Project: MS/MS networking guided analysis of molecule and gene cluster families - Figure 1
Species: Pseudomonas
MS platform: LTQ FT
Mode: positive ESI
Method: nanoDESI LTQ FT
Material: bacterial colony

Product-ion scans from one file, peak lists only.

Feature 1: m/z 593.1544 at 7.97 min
251.204 12
267.311 3
355.254 100
371.154 2
576.883 11

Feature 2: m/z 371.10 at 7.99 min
111.080 3
129.073 11
147.069 8
240.991 7
259.186 11
355.134 100

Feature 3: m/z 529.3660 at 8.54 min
347.220 13
348.298 19
365.254 8
366.138 19
367.288 5
403.339 6
413.457 6
415.317 6
441.414 6
457.213 5
467.409 8
468.269 15
469.231 7
471.253 6
483.481 8
484.385 6
485.372 7
492.354 10
493.388 12
494.562 6
499.397 6
510.316 85
511.460 100
512.498 26
513.502 7
519.065 22
519.975 16
520.989 11

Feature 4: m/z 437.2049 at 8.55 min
274.100 8
303.173 16
343.184 4
355.301 4
363.440 5
364.441 6
378.674 7
381.336 5
386.009 6
387.003 4
391.316 8
392.289 7
400.463 12
401.428 18
402.316 6
406.786 6
407.417 7
413.888 70
414.802 15
418.380 100
419.380 91
420.361 37
421.280 5
424.471 6
426.056 5
427.138 20
428.071 16
429.027 11

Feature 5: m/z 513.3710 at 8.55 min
176.978 5
244.271 3
299.313 4
345.329 6
359.314 3
371.369 4
385.403 3
398.349 3
399.755 5
400.881 4
413.484 4
426.695 4
431.475 4
453.438 4
454.457 4
456.513 3
457.476 6
467.812 7
469.362 4
470.420 4
476.431 5
477.543 9
483.957 5
494.603 42
495.474 100
496.459 22
503.659 6
504.668 4

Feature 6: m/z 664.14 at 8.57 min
237.071 18
264.103 21
336.370 12
365.428 24
401.207 15
407.300 22
421.510 14
435.388 12
447.751 15
458.459 20
479.369 12
490.818 20
493.475 13
505.393 12
523.594 46
528.751 15
542.104 34
547.477 24
559.728 12
602.104 14
606.895 12
608.237 15
628.479 29
636.291 21
644.537 28
645.699 59
646.678 100
647.422 18
